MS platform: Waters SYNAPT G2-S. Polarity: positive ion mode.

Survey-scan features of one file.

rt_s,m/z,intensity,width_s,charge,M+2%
74,423.105,7.3e3,6,-,-
75,693.175,7.3e4,48,1,11
75,194.102,6.0e4,7,1,-
75,249.094,5.8e4,7,1,-
75,711.205,5.0e4,75,-,-
75,265.068,4.3e4,8,1,10
75,176.092,1.1e4,8,-,-
75,347.054,1.1e4,9,-,-
75,273.048,9.4e3,13,-,-
75,146.082,8.0e3,7,-,-
75,461.149,7.4e3,13,1,-
75,351.104,7.0e3,8,-,-
76,158.081,2.2e4,7,1,-
77,806.234,5.0e5,21,1,12
77,1172.334,1.8e4,6,1,25
77,321.172,7.1e3,12,-,-
78,822.328,1.3e4,7,1,-
78,730.203,1.2e4,6,-,-
78,922.414,7.0e3,43,-,-
88,731.131,2.3e5,36,1,16
89,715.157,5.5e4,36,1,10
89,1097.231,8.2e3,26,1,29
90,308.970,1.3e4,5,-,-
90,169.061,9.9e3,5,-,-
91,326.980,8.2e3,4,-,-
91,829.660,7.2e3,38,-,-
92,304.299,2.0e5,87,1,-
92,152.057,1.3e4,5,-,-
92,487.504,1.0e4,75,1,-
92,427.155,9.6e3,15,-,-
92,393.077,9.3e3,18,1,-
92,640.583,8.3e3,43,-,-
92,340.392,7.7e3,75,-,-
92,365.083,7.4e3,27,-,-
93,332.330,1.4e6,75,1,3
93,360.361,5.5e5,76,1,3
93,610.180,9.2e4,26,1,43
93,684.198,8.2e4,39,1,51
93,368.423,3.8e4,89,-,-
93,832.233,3.1e4,32,1,54
93,320.073,2.5e4,21,-,-
93,536.162,2.5e4,31,1,36
93,430.386,2.5e4,40,1,-
93,402.355,2.4e4,38,1,-
93,182.190,2.1e4,33,1,-
93,428.371,2.0e4,40,1,-
93,831.217,1.9e4,8,-,-
93,358.366,1.3e4,51,-,-
93,668.613,1.2e4,41,1,-
93,411.181,1.0e4,25,-,-
93,139.050,8.4e3,7,-,-
94,279.103,1.4e5,11,1,2
94,295.078,1.3e5,13,1,9
94,240.253,2.8e4,24,-,-
94,794.259,1.9e4,17,1,16
94,822.326,1.4e4,16,1,15
94,907.253,1.3e4,36,1,48
94,712.208,1.3e4,74,1,-
94,1172.334,1.2e4,16,-,-
94,809.242,1.0e4,16,-,-
94,666.599,9.8e3,41,1,-
94,281.050,8.6e3,31,-,-
94,355.068,8.6e3,33,1,28
94,694.629,8.0e3,41,-,-
94,696.644,7.8e3,40,1,-
95,321.057,5.9e5,25,1,9
95,305.083,4.2e5,19,1,2
95,710.202,1.2e5,75,-,-
95,758.216,4.5e4,47,1,61
95,304.099,9.9e3,19,-,-
95,980.271,9.5e3,40,1,86
95,130.159,9.2e3,23,-,-
97,353.119,3.8e4,20,1,10
97,906.253,1.4e4,40,-,-
97,369.426,1.2e4,71,-,-
97,688.195,8.4e3,35,1,-
98,337.145,5.4e4,20,1,4
98,268.282,1.1e4,23,-,-
101,738.233,1.2e4,17,1,-
102,258.278,1.1e4,88,-,-
102,321.130,8.8e3,82,-,-
102,854.165,7.6e3,23,-,-
103,631.109,1.7e4,22,1,53
103,150.113,1.6e4,8,-,-
103,779.145,1.5e4,14,-,-
103,843.676,8.6e3,36,-,-
105,705.127,2.1e4,25,1,62
105,453.097,1.2e4,28,-,-
105,781.144,1.1e4,26,1,-
106,779.259,9.6e4,4,-,-
106,230.247,3.3e4,72,-,-
107,437.114,9.1e3,22,-,-
109,766.263,1.4e5,4,1,13
113,853.163,1.1e4,25,-,-
113,855.162,8.2e3,25,1,32
114,279.098,3.5e4,12,-,-
114,928.185,8.0e3,24,1,55
114,927.182,7.4e3,34,-,-
114,277.104,7.2e3,61,-,-
115,457.269,9.2e3,41,-,-
115,765.242,9.1e3,4,-,-
115,429.237,8.0e3,36,-,-
119,104.107,1.4e4,4,-,-
124,751.228,4.7e5,26,-,-
124,240.268,2.1e4,12,-,-
128,1117.327,1.9e4,26,-,-
129,859.277,7.2e3,7,-,-
129,870.282,6.8e3,8,2,-
130,523.468,7.2e3,31,1,-
130,881.541,7.0e3,8,-,-
131,752.231,2.5e5,26,1,6
131,1118.330,1.3e4,26,1,-
131,892.546,7.0e3,9,-,-
132,914.308,7.7e3,6,2,-
132,537.484,7.5e3,26,1,-
132,925.569,7.0e3,5,-,-
132,752.663,6.9e3,5,-,-
132,903.302,6.8e3,8,2,-
133,760.579,2.1e4,13,1,15
133,551.499,8.8e3,26,-,-
133,936.573,8.8e3,6,-,-
133,779.264,7.7e3,11,-,-
133,914.562,7.3e3,9,-,-
133,617.145,7.2e3,36,-,-
133,947.580,6.9e3,7,-,-
134,788.609,7.2e3,12,1,-
135,137.071,4.0e4,4,-,-
141,261.087,8.1e3,12,-,-
142,239.105,9.8e4,12,1,6
142,814.249,1.5e4,7,1,11
144,218.113,9.6e3,14,-,-
144,186.087,7.0e3,11,-,-
147,277.061,2.2e4,18,1,-
147,409.280,1.1e4,16,1,-
147,843.676,1.0e4,17,1,-
147,815.646,8.0e3,19,-,-
147,817.659,7.8e3,17,-,-
147,831.675,7.0e3,17,1,-
148,731.132,3.1e5,16,1,16
148,1097.232,1.2e4,16,1,-
148,829.661,7.7e3,17,1,-
149,315.016,2.4e4,7,1,18
150,176.875,1.1e4,5,-,-
150,122.925,9.7e3,4,-,-
150,136.940,9.1e3,4,-,-
150,779.146,8.3e3,7,1,67
154,381.250,1.8e4,16,1,-
154,841.662,7.8e3,17,1,-
157,751.229,1.4e5,7,1,12
160,261.087,8.8e3,3,-,-
161,715.158,4.6e4,5,1,-
162,458.942,5.1e4,7,1,-
162,826.908,3.3e4,6,-,-
162,976.898,3.1e4,7,-,-
162,608.932,2.8e4,7,-,-
162,894.895,2.7e4,7,-,-
162,376.940,2.1e4,7,-,-
162,1044.885,2.0e4,6,-,-
162,744.905,2.0e4,6,-,-
162,226.951,1.9e4,7,-,-
162,158.964,1.9e4,7,-,-
162,676.919,1.8e4,6,-,-
162,962.881,1.5e4,6,-,-
162,1194.877,1.5e4,6,-,-
162,1112.875,1.2e4,6,-,-
162,812.891,1.2e4,7,-,-
162,444.927,1.2e4,4,-,-
162,526.930,1.1e4,6,-,-
162,594.917,8.4e3,7,-,-
162,308.953,8.3e3,6,-,-
162,1180.861,8.1e3,7,-,-
162,1119.882,7.0e3,6,-,-
164,254.982,4.8e5,6,1,1
164,486.974,3.1e5,6,1,-
164,404.971,2.6e5,6,1,-
164,172.980,1.9e5,7,1,-
164,472.958,1.4e5,6,1,-
164,240.967,1.4e5,7,1,-
164,786.952,1.4e5,6,1,-
164,936.942,1.2e5,6,1,-
164,636.963,1.0e5,6,1,-
164,854.940,9.3e4,6,1,-
164,390.956,9.3e4,7,1,-
164,772.937,8.2e4,6,1,-
164,922.927,7.9e4,6,1,-
164,704.950,7.4e4,6,1,-
164,1004.929,7.1e4,6,1,-
164,554.961,6.7e4,6,1,-
164,840.924,6.0e4,6,1,-
164,622.948,5.5e4,6,1,-
164,908.911,5.1e4,6,-,-
164,758.921,4.7e4,6,1,-
164,990.914,4.6e4,6,-,-
164,1072.916,4.6e4,6,-,-
164,1154.919,4.3e4,6,1,-
164,690.934,4.1e4,6,1,-
164,1058.901,3.2e4,6,-,-
164,540.945,3.0e4,7,1,-
164,322.969,3.0e4,6,-,-
164,1140.905,3.0e4,6,-,-
164,1126.888,2.1e4,6,-,-
164,1038.923,1.9e4,5,-,-
164,1106.910,1.4e4,5,-,-
164,1099.901,9.2e3,5,-,-
165,186.995,6.7e5,6,1,1
165,104.992,6.7e5,6,1,-
165,268.998,6.4e5,6,1,1
165,418.987,4.1e5,6,1,-
165,500.989,3.7e5,6,1,-
165,433.002,2.8e5,6,1,-
165,515.005,1.9e5,5,1,-
165,800.968,1.6e5,6,1,-
165,814.984,1.3e5,5,1,-
165,650.979,1.2e5,6,1,-
165,868.955,1.2e5,6,1,-
165,950.958,1.2e5,6,1,-
165,882.971,1.1e5,5,1,-
165,718.966,1.1e5,6,1,-
165,732.981,1.1e5,6,1,-
165,568.976,1.1e5,6,1,-
165,582.992,1.0e5,6,1,-
165,964.973,9.4e4,5,1,-
165,664.994,8.5e4,5,1,-
165,1018.945,8.2e4,6,-,-
165,336.984,7.2e4,6,1,-
165,896.986,6.9e4,5,1,-
165,1032.960,6.9e4,5,-,-
165,351.000,6.9e4,6,1,-
165,746.996,6.6e4,5,1,-
165,828.999,6.0e4,5,-,-
165,1086.931,5.7e4,6,1,-
165,1100.947,5.4e4,5,1,-
165,1168.934,4.6e4,6,1,-
165,597.007,4.2e4,5,-,-
165,1114.962,3.9e4,5,-,-
165,679.009,2.7e4,5,-,-
165,1196.964,2.6e4,5,-,-
165,1011.936,1.8e4,5,-,-
165,997.921,1.5e4,5,-,-
165,1065.908,1.2e4,5,-,-
165,1070.935,8.1e3,5,-,-
166,974.919,1.1e4,6,1,-
166,284.972,9.6e3,8,-,-
166,906.932,9.6e3,7,1,-
166,1056.921,9.5e3,6,1,-
166,960.904,9.4e3,7,1,-
166,1042.907,9.2e3,7,1,-
166,988.934,9.0e3,6,1,-
166,824.930,8.9e3,7,1,-
166,892.916,8.7e3,7,-,-
166,674.940,8.5e3,6,-,-
166,756.942,8.3e3,7,-,-
166,1028.890,8.2e3,7,-,-
166,838.945,8.0e3,5,1,-
166,810.914,7.8e3,8,-,-
167,270.956,1.2e4,9,-,-
167,292.959,1.2e4,8,-,-
167,344.983,9.8e3,9,-,-
167,307.099,9.7e3,4,-,-
167,742.926,8.3e3,8,-,-
167,202.969,8.1e3,8,-,-
167,278.943,7.4e3,4,-,-
167,244.954,7.3e3,9,-,-
167,878.902,7.1e3,7,-,-
167,660.924,7.0e3,8,-,-
168,283.069,1.4e5,4,1,-
168,715.158,4.3e4,9,1,-
168,128.954,2.6e4,5,-,-
168,437.124,1.2e4,7,-,-
168,330.968,1.0e4,10,-,-
168,262.981,7.5e3,11,-,-
169,261.087,9.4e4,4,1,-
169,239.106,8.2e4,4,1,-
169,299.043,4.4e4,4,-,-
169,305.083,8.7e3,5,-,-
171,731.132,2.2e5,6,1,17
171,360.361,2.2e5,9,1,4
171,368.424,1.6e4,9,-,-
171,832.237,7.6e3,6,1,70
172,332.330,5.6e5,9,1,3
172,304.299,1.3e5,9,1,3
172,751.229,3.6e4,5,1,13
172,710.203,3.0e4,6,1,9
172,381.250,1.4e4,5,1,-
172,693.176,1.2e4,6,1,9
172,296.065,1.1e4,4,-,-
172,758.218,1.1e4,7,-,-
172,453.098,1.0e4,5,-,-
172,186.087,9.5e3,7,1,-
172,759.217,8.8e3,7,1,38
172,1097.232,8.4e3,7,1,32
172,230.248,7.6e3,7,-,-
172,430.387,7.3e3,8,1,-
172,409.280,6.7e3,6,1,-
173,204.098,3.7e4,6,1,-
173,684.200,9.3e3,8,1,42
175,176.041,7.0e4,7,1,-
175,192.015,6.3e4,9,1,8
175,345.065,6.1e4,6,1,8
175,329.091,3.9e4,5,1,-
175,361.038,3.7e4,11,1,15
175,207.988,2.1e4,11,1,-
175,498.115,2.0e4,6,1,-
175,134.019,1.7e4,7,-,-
175,514.088,1.3e4,9,1,16
175,482.142,1.1e4,5,-,-
175,377.012,6.9e3,11,-,-
176,136.049,2.6e4,11,1,-
176,323.074,1.2e4,10,1,-
176,212.034,1.1e4,11,-,-
176,492.097,7.6e3,8,-,-
177,339.048,9.1e3,8,1,-
179,283.082,1.5e4,7,1,-
179,265.071,1.1e4,7,1,-
179,396.140,8.5e3,7,1,-
181,132.077,7.9e5,9,1,1
181,378.129,1.1e4,7,1,-
181,414.150,1.1e4,7,1,-
181,301.093,8.6e3,7,-,-
182,114.066,1.6e4,11,-,-
184,264.118,8.1e3,5,-,-
185,824.244,1.8e4,12,1,14
185,715.157,1.7e4,15,1,12
186,381.077,5.5e5,4,1,8
186,365.104,4.2e5,6,1,3
188,362.367,7.3e3,46,-,-
189,305.302,3.5e4,88,-,-
189,514.531,1.7e4,43,1,-
189,240.268,1.2e4,22,-,-
191,332.330,5.8e5,73,1,3
191,458.469,1.6e4,60,1,-
191,832.234,7.9e3,41,-,-
193,360.361,2.2e5,62,1,-
193,486.500,1.0e4,49,1,7
193,430.386,9.1e3,52,1,-
194,104.107,3.3e4,7,1,-
194,258.109,2.8e4,9,1,-
195,296.065,9.3e4,6,1,8
195,236.992,1.5e4,6,-,-
195,684.198,1.3e4,64,-,-
195,280.092,1.1e4,8,1,-
196,731.131,1.7e5,24,1,17
196,304.298,1.6e5,88,-,-
196,368.423,1.6e4,51,1,-
196,1097.231,7.4e3,24,1,28
196,246.108,7.4e3,10,-,-
196,409.280,7.2e3,26,1,-
197,381.249,1.4e4,26,1,-
197,402.355,7.7e3,64,1,-
198,758.216,1.5e4,55,1,-
200,833.236,7.0e3,35,1,-
201,760.215,8.6e3,54,1,-
201,685.199,8.1e3,58,-,-
203,455.114,7.3e3,6,-,-
209,230.247,1.5e4,81,-,-
210,455.113,1.2e4,4,1,-
213,751.228,2.7e5,52,1,-
213,1117.328,9.9e3,36,-,-
214,182.190,9.8e3,60,-,-
214,676.201,7.7e3,12,-,-
215,262.102,5.1e4,5,1,-
215,244.092,1.3e4,5,-,-
215,268.275,7.7e3,15,-,-
216,132.077,6.4e4,11,1,-
216,710.201,4.2e4,58,1,-
216,693.175,2.7e4,34,1,10
216,246.108,2.5e4,5,1,-
216,240.245,1.7e4,16,-,-
216,416.858,1.4e4,4,-,-
216,220.092,9.8e3,5,-,-
216,336.892,9.6e3,4,-,-
216,234.907,9.4e3,5,1,-
216,766.263,8.5e3,8,1,-
216,258.109,6.9e3,8,-,-
217,675.197,2.0e4,12,-,-
218,824.244,2.4e4,15,1,15
228,753.233,4.4e4,48,1,-
229,906.255,2.7e4,6,-,-
230,240.250,6.9e3,4,-,-
231,1119.333,8.7e3,7,-,-
234,184.073,8.0e4,5,1,-
237,203.149,1.4e4,9,-,-
238,1119.334,8.6e3,8,-,-
249,158.092,6.8e3,6,-,-
250,175.119,4.2e4,6,1,-
266,731.130,6.8e4,120,1,20
271,715.155,6.8e3,12,-,-
280,1071.449,1.3e4,4,-,-
281,280.096,7.7e3,5,-,-
286,1071.826,1.4e4,9,-,-
289,150.111,1.2e4,7,-,-
289,212.851,1.0e4,5,-,-
297,212.240,1.7e4,5,-,-
298,130.157,4.1e4,5,-,-
303,258.280,6.8e3,5,-,-
304,240.232,7.4e3,28,-,-
308,240.248,7.6e3,50,-,-
311,130.160,7.1e3,5,-,-
321,118.086,1.1e4,5,-,-
330,346.309,9.1e3,4,-,-
